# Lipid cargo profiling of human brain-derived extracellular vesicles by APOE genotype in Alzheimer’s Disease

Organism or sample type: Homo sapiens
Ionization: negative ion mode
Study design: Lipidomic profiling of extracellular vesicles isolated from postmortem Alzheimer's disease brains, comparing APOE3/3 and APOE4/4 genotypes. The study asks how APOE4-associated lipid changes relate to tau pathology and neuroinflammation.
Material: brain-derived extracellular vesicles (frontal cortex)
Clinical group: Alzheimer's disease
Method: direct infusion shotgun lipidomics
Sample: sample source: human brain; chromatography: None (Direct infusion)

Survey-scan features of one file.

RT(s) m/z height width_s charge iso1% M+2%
115 821.536 7.7e4 16 - - -
115 744.955 7.3e4 18 - - -
115 686.270 6.9e4 6 - - -
115 667.945 6.8e4 5 - - -
115 941.923 7.4e4 7 - - -
116 660.555 7.6e4 10 - - -
117 781.573 7.1e4 6 - - -
117 860.538 6.8e4 4 - - -
117 986.937 5.4e4 4 - - -
117 575.948 7.2e4 6 - - -
117 744.483 6.3e4 8 - - -
118 726.441 7.1e4 7 - - -
118 769.503 7.0e4 4 - - -
118 599.529 7.7e4 6 - - -
118 658.239 5.8e4 8 - - -
119 681.524 6.5e4 6 - - -
120 861.598 7.2e4 7 - - -
120 688.951 7.1e4 8 - - -
120 815.601 7.1e4 3 - - -
120 876.432 7.2e4 3 - - -
120 827.521 6.5e4 4 - - -
121 779.521 7.6e4 3 - - -
121 725.477 7.6e4 6 - - -
121 832.609 7.6e4 7 - - -
121 817.937 6.2e4 5 - - -
122 931.639 6.8e4 7 - - -
122 954.843 6.5e4 4 - - -
122 878.632 5.9e4 4 - - -
124 594.342 7.0e4 8 - - -
124 622.373 7.1e4 5 - - -
126 904.951 6.9e4 8 - - -
126 592.363 7.4e4 9 - - -
127 565.334 7.0e4 10 - - -
128 975.784 7.6e4 5 - - -
128 604.516 7.0e4 3 - - -
145 622.373 6.6e4 3 - - -
150 845.568 7.5e4 4 - - -
158 626.447 7.0e4 4 - - -
159 772.519 7.5e4 4 - - -
160 843.632 6.9e4 4 - - -
160 658.951 6.7e4 6 - - -
162 911.893 6.9e4 3 - - -
164 562.315 7.2e4 5 - - -
164 708.938 6.7e4 8 - - -
164 601.499 6.5e4 4 - - -
164 870.515 5.4e4 4 - - -
165 874.675 6.3e4 5 - - -
165 720.941 7.2e4 12 - - -
167 737.510 7.7e4 3 - - -
167 551.956 7.2e4 5 - - -
167 956.924 6.7e4 5 - - -
167 711.480 6.1e4 3 - - -
167 965.562 5.7e4 6 - - -
168 904.950 7.4e4 6 - - -
169 781.537 5.9e4 5 - - -
170 752.502 7.4e4 6 - - -
170 916.619 7.2e4 4 - - -
171 589.498 6.0e4 5 - - -
171 900.525 6.6e4 4 - - -
172 874.675 5.8e4 5 - - -
173 790.941 6.3e4 6 - - -
173 992.422 6.3e4 5 - - -
174 900.928 7.2e4 5 - - -
174 789.353 7.1e4 13 - - -
174 565.334 6.9e4 9 - - -
174 959.927 7.5e4 6 - - -
174 793.558 7.4e4 4 - - -
174 728.514 7.3e4 5 - - -
174 641.351 7.1e4 4 - - -
174 700.486 6.3e4 4 - - -
175 631.509 7.3e4 4 - - -
175 556.305 7.0e4 14 - - -
176 608.953 6.0e4 6 - - -
178 876.591 7.3e4 2 - - -
178 794.568 6.5e4 7 - - -
178 801.513 5.5e4 4 - - -
179 631.508 6.7e4 3 - - -
179 804.517 6.6e4 4 - - -
180 558.333 6.7e4 10 - - -
180 827.521 6.7e4 4 - - -
180 709.442 6.6e4 6 - - -
180 725.477 7.4e4 7 - - -
180 641.351 6.2e4 2 - - -
180 842.550 5.5e4 6 - - -
181 769.504 7.2e4 16 - - -
181 710.447 7.1e4 3 - - -
181 634.337 5.9e4 6 - - -
182 693.446 7.4e4 7 - - -
182 931.638 6.7e4 7 - - -
182 728.525 7.2e4 6 - - -
183 737.494 7.6e4 3 - - -
184 592.363 7.2e4 3 - - -
185 804.569 5.6e4 4 - - -
185 941.922 7.6e4 4 - - -
186 830.555 7.5e4 6 - - -
186 886.654 7.1e4 6 - - -
186 668.379 6.3e4 5 - - -
187 937.943 7.3e4 8 - - -
187 603.477 7.1e4 13 - - -
188 879.672 7.4e4 8 - - -
188 917.542 7.1e4 18 - - -
188 801.514 6.3e4 7 - - -
188 872.567 5.9e4 5 - - -
188 594.342 6.7e4 25 - - -
189 890.671 6.7e4 6 - - -
189 817.505 6.6e4 18 - - -
189 594.964 6.6e4 12 - - -
189 746.510 6.3e4 5 - - -
190 745.523 6.4e4 5 - - -
191 765.526 6.9e4 3 - - -
192 657.579 7.5e4 7 - - -
192 588.331 6.1e4 2 - - -
193 756.556 6.5e4 5 - - -
194 715.509 6.8e4 7 - - -
194 830.555 5.7e4 5 - - -
195 779.562 6.8e4 4 - - -
195 761.554 6.8e4 16 - - -
195 853.509 6.4e4 6 - - -
196 874.675 7.5e4 6 - - -
196 859.628 7.4e4 20 - - -
196 861.597 6.0e4 7 - - -
197 879.671 7.3e4 7 - - -
199 799.568 7.5e4 10 - - -
200 818.549 7.3e4 6 - - -
200 659.539 7.5e4 4 - - -
200 817.505 7.4e4 8 - - -
200 856.608 7.3e4 6 - - -
200 657.579 7.3e4 5 - - -
200 891.671 7.0e4 10 - - -
200 870.552 6.2e4 3 - - -
201 881.502 5.2e4 3 - - -
201 560.591 7.1e4 8 - - -
202 701.997 7.1e4 4 - - -
202 728.526 6.9e4 4 - - -
202 819.537 6.5e4 7 - - -
202 562.588 5.9e4 2 - - -
203 914.541 6.7e4 9 - - -
204 660.554 7.2e4 5 - - -
204 808.932 7.1e4 4 - - -
204 740.013 6.7e4 8 - - -
204 804.568 6.4e4 2 - - -
204 779.562 6.3e4 6 - - -
204 584.952 6.2e4 5 - - -
204 782.570 5.8e4 4 - - -
205 799.533 6.2e4 4 - - -
205 842.550 5.6e4 4 - - -
206 781.537 7.3e4 3 - - -
206 634.337 6.8e4 9 - - -
206 804.516 6.8e4 3 - - -
207 721.504 7.4e4 15 - - -
207 930.535 7.2e4 5 - - -
207 832.610 6.6e4 6 - - -
207 931.639 6.5e4 9 - - -
207 779.521 6.5e4 10 - - -
207 802.960 6.3e4 6 - - -
207 867.522 6.0e4 6 - - -
208 744.483 7.4e4 5 - - -
208 678.436 7.4e4 8 - - -
208 769.504 7.2e4 10 - - -
209 776.438 7.6e4 11 - - -
209 854.520 6.7e4 12 - - -
209 870.551 7.1e4 4 - - -
210 916.619 7.5e4 14 - - -
210 877.656 7.4e4 8 - - -
210 591.403 7.1e4 17 - - -
210 830.555 6.2e4 12 - - -
210 756.593 5.9e4 5 - - -
210 818.550 7.2e4 12 - - -
210 912.569 5.6e4 6 - - -
211 790.597 7.0e4 3 - - -
211 986.936 7.0e4 3 - - -
211 832.609 7.3e4 4 - - -
211 668.379 6.2e4 12 - - -
212 874.675 7.6e4 8 - - -
212 851.660 6.9e4 5 - - -
212 848.597 7.7e4 6 - - -
212 823.566 6.8e4 9 - - -
214 853.509 7.7e4 5 - - -
214 711.626 6.9e4 9 - - -
214 709.442 5.8e4 4 - - -
214 847.627 5.8e4 5 - - -
214 793.558 6.0e4 4 - - -
215 567.447 6.8e4 10 - - -
216 588.331 6.4e4 5 - - -
216 975.923 7.3e4 7 - - -
216 871.951 5.7e4 2 - - -
217 912.569 7.2e4 4 - - -
217 841.504 7.0e4 5 - - -
217 631.509 6.6e4 7 - - -
217 671.467 6.5e4 5 - - -
217 868.535 6.2e4 8 - - -
218 872.567 7.1e4 6 - - -
218 971.944 7.0e4 16 - - -
218 867.521 6.7e4 5 - - -
218 865.504 7.7e4 16 - - -
218 601.499 7.5e4 7 - - -
218 564.295 7.2e4 5 - - -
218 824.663 6.7e4 9 - - -
219 804.517 7.4e4 17 - - -
219 819.587 5.7e4 4 - - -
